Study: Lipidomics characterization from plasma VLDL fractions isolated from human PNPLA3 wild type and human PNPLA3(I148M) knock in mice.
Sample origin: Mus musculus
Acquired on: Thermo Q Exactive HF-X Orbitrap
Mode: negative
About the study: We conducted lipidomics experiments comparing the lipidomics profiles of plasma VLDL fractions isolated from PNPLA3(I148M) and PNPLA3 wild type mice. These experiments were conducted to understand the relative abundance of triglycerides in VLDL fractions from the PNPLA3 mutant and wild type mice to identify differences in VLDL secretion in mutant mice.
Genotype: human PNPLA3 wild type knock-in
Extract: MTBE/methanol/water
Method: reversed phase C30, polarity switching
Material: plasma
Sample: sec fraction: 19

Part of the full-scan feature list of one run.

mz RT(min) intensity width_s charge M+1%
248.9369 11.74 2.0e5 11 - -
236.9300 11.74 2.0e5 5 - -
303.9141 11.74 1.5e5 5 - -
247.7946 11.76 1.1e5 51 - -
352.8545 11.77 2.4e5 8 - -
827.5659 11.77 1.0e5 11 - -
748.6154 11.77 9.8e4 82 - -
267.0680 11.77 8.7e4 20 - -
249.9640 11.80 1.8e5 23 - -
253.1449 11.83 1.0e5 30 - -
482.4669 11.83 8.5e4 9 - -
259.9362 11.84 1.7e5 157 - -
249.1189 11.87 1.2e5 19 - -
576.8828 11.89 8.4e4 21 - -
756.9460 11.90 1.2e5 18 - -
299.9194 11.90 9.5e4 8 - -
859.5895 11.92 8.6e4 11 - -
823.6257 11.93 9.5e4 42 - -
1165.9895 11.93 9.4e4 13 - -
362.8763 11.95 1.3e5 59 - -
304.9145 11.95 9.4e4 39 - -
514.8941 11.96 1.3e5 40 - -
679.5643 11.96 1.1e5 53 - -
330.1120 11.96 9.8e4 19 - -
638.8138 11.96 9.0e4 29 - -
730.5819 11.96 8.1e4 21 - -
404.0950 11.98 8.4e4 22 - -
331.9732 11.99 1.3e5 29 - -
762.6040 11.99 8.6e4 23 - -
325.1845 12.00 1.1e5 48 - -
446.9067 12.02 1.6e5 38 - -
590.8986 12.02 8.5e4 25 - -
249.1175 12.03 1.4e5 47 - -
243.0606 12.03 1.2e5 65 - -
317.0969 12.03 1.0e5 44 - -
507.2080 12.03 8.8e4 27 - -
265.1478 12.05 8.2e4 12 - -
1866.9407 12.05 8.2e4 14 - -
249.9638 12.06 1.6e5 14 - -
840.9467 12.06 9.5e4 33 - -
437.4012 12.06 8.3e4 32 - -
395.0301 12.08 9.4e4 18 - -
813.6358 12.08 8.5e4 17 - -
247.7947 12.09 1.2e5 33 - -
383.3537 12.09 9.3e4 10 - -
800.5474 12.11 1.2e5 11 1 72
294.9521 12.12 1.2e5 69 - -
583.5302 12.15 8.8e4 7 - -
722.5889 12.16 1.5e5 31 - -
236.9299 12.18 1.2e5 29 - -
236.1058 12.18 9.2e4 26 - -
482.4667 12.18 9.0e4 15 - -
799.6111 12.20 3.1e5 71 - -
356.9016 12.20 1.1e5 18 - -
362.9420 12.21 8.1e4 22 - -
248.9495 12.22 3.0e5 21 - -
304.9145 12.22 9.5e4 13 - -
747.6138 12.24 3.3e5 152 - -
523.5102 12.25 1.0e5 39 - -
642.8077 12.25 8.7e4 6 - -
1466.9728 12.27 1.2e5 53 - -
540.9245 12.28 9.4e4 15 - -
812.6289 12.30 1.7e5 77 - -
702.5094 12.30 1.3e5 19 - -
610.8430 12.30 8.6e4 25 - -
249.0068 12.31 3.0e5 6 - -
525.4907 12.31 8.4e4 19 - -
287.0988 12.33 9.2e4 8 - -
918.5504 12.34 2.2e5 10 1 53
222.8782 12.34 9.6e4 11 - -
815.5556 12.34 9.2e4 4 - -
303.9143 12.34 8.9e4 8 - -
249.9639 12.37 1.7e5 10 - -
699.6190 12.37 1.6e5 32 - -
753.5425 12.37 1.1e5 9 - -
284.9430 12.37 1.1e5 41 - -
551.5419 12.37 9.4e4 5 - -
440.4198 12.39 1.9e5 18 - -
454.4359 12.39 1.8e5 16 - -
456.4150 12.39 1.3e5 20 - -
202.9287 12.39 1.3e5 16 - -
876.5780 12.40 3.1e5 11 1 73
480.9611 12.40 2.7e5 14 - -
508.8695 12.40 2.7e5 13 - -
468.4512 12.40 2.0e5 16 - -
602.8529 12.40 1.4e5 21 - -
471.4048 12.40 1.3e5 15 - -
476.9049 12.40 9.1e4 11 - -
221.9996 12.40 8.6e4 18 - -
565.5569 12.40 8.2e4 8 - -
572.8224 12.41 2.5e5 13 - -
397.3692 12.41 2.4e5 17 - -
503.9072 12.41 2.2e5 12 - -
454.9010 12.41 1.4e5 13 - -
541.8623 12.41 1.4e5 11 - -
488.8624 12.41 1.4e5 12 - -
474.9335 12.41 1.3e5 13 - -
469.9459 12.41 1.3e5 14 - -
620.7993 12.41 1.3e5 11 - -
412.3883 12.41 1.3e5 19 - -
743.5964 12.41 1.2e5 60 - -
593.5278 12.41 1.2e5 22 - -
249.0219 12.41 1.1e5 7 - -
582.8445 12.41 1.0e5 8 - -
567.5373 12.41 9.8e4 44 - -
239.0672 12.41 9.4e4 6 - -
490.8592 12.43 3.3e5 13 - -
460.8921 12.43 3.2e5 13 - -
508.8938 12.43 2.9e5 13 - -
500.4395 12.43 2.1e5 15 - -
471.9432 12.43 1.7e5 15 - -
600.8546 12.43 1.7e5 10 - -
702.5888 12.43 1.1e5 56 - -
542.8303 12.44 1.9e5 11 - -
711.6544 12.44 1.8e5 24 - -
528.8144 12.44 1.6e5 12 - -
496.8505 12.44 1.5e5 11 - -
541.4837 12.44 1.1e5 25 - -
434.9811 12.44 1.1e5 12 - -
386.1303 12.44 1.1e5 11 - -
485.9587 12.44 1.0e5 11 - -
762.6029 12.44 1.0e5 11 - -
299.0979 12.46 2.1e5 15 - -
224.9056 12.46 1.5e5 12 - -
236.1057 12.46 1.5e5 17 - -
424.9338 12.46 1.4e5 13 - -
358.0860 12.46 1.4e5 24 - -
598.8568 12.46 1.4e5 10 - -
262.9897 12.46 1.2e5 12 - -
455.1522 12.46 1.1e5 53 - -
448.9968 12.46 9.4e4 11 - -
346.9976 12.46 9.2e4 18 - -
284.9429 12.46 9.2e4 18 - -
757.6477 12.46 8.6e4 13 - -
548.8833 12.47 2.9e5 15 - -
456.9610 12.47 2.3e5 10 - -
532.9320 12.47 2.3e5 13 - -
485.4208 12.47 2.2e5 15 - -
524.8201 12.47 1.9e5 8 - -
248.9365 12.47 1.9e5 9 - -
530.9348 12.47 1.8e5 13 - -
770.9620 12.47 1.8e5 17 - -
457.3892 12.47 1.7e5 17 - -
794.9519 12.47 1.7e5 22 - -
413.0910 12.47 1.3e5 17 - -
555.8776 12.47 1.2e5 17 - -
530.8111 12.47 1.1e5 10 - -
450.9938 12.47 1.0e5 8 - -
1366.9795 12.47 8.6e4 8 - -
504.8756 12.49 3.2e5 13 - -
486.9524 12.49 2.8e5 13 - -
534.8675 12.49 2.5e5 13 - -
918.6145 12.49 2.4e5 9 1 44
357.0645 12.49 2.0e5 17 - -
355.0873 12.49 1.8e5 6 - -
565.4962 12.49 1.6e5 14 - -
793.6302 12.49 1.6e5 18 - -
369.1033 12.49 1.2e5 32 - -
249.2138 12.49 1.2e5 18 - -
458.9555 12.49 1.1e5 7 - -
407.1693 12.49 1.1e5 7 - -
300.0817 12.49 1.0e5 26 - -
510.4977 12.49 1.0e5 6 - -
496.9736 12.49 9.9e4 10 - -
436.9527 12.49 9.3e4 12 - -
313.0470 12.49 9.3e4 11 - -
372.1274 12.49 8.1e4 41 - -
584.8415 12.50 3.0e5 14 - -
522.9104 12.50 2.9e5 13 - -
472.9108 12.50 2.8e5 13 - -
470.9136 12.50 2.4e5 14 - -
248.7301 12.50 2.1e5 38 - -
534.9301 12.50 1.7e5 16 - -
208.0726 12.50 1.6e5 17 - -
538.8369 12.50 1.6e5 12 - -
558.8688 12.50 1.5e5 13 - -
772.9594 12.50 1.4e5 18 - -
414.1250 12.50 1.3e5 7 - -
422.9369 12.50 1.3e5 13 - -
566.8929 12.52 2.4e5 15 - -
526.8168 12.52 2.2e5 15 - -
568.8918 12.52 2.2e5 22 - -
540.8334 12.52 2.2e5 14 - -
474.9077 12.52 2.0e5 13 - -
583.5305 12.52 1.9e5 16 - -
590.8329 12.52 1.8e5 13 - -
342.0532 12.52 1.6e5 12 - -
986.6015 12.52 1.4e5 9 - -
513.4520 12.52 1.4e5 17 - -
209.1543 12.52 1.1e5 23 - -
743.6331 12.52 1.0e5 46 - -
502.8812 12.52 1.0e5 14 - -
488.9488 12.52 9.9e4 11 - -
544.8279 12.52 9.3e4 9 - -
498.9713 12.52 8.3e4 7 - -
494.8533 12.53 2.9e5 14 - -
574.8199 12.53 2.2e5 13 - -
1766.9524 12.53 2.2e5 39 - -
224.9008 12.53 1.9e5 8 - -
426.4043 12.53 1.7e5 35 - -
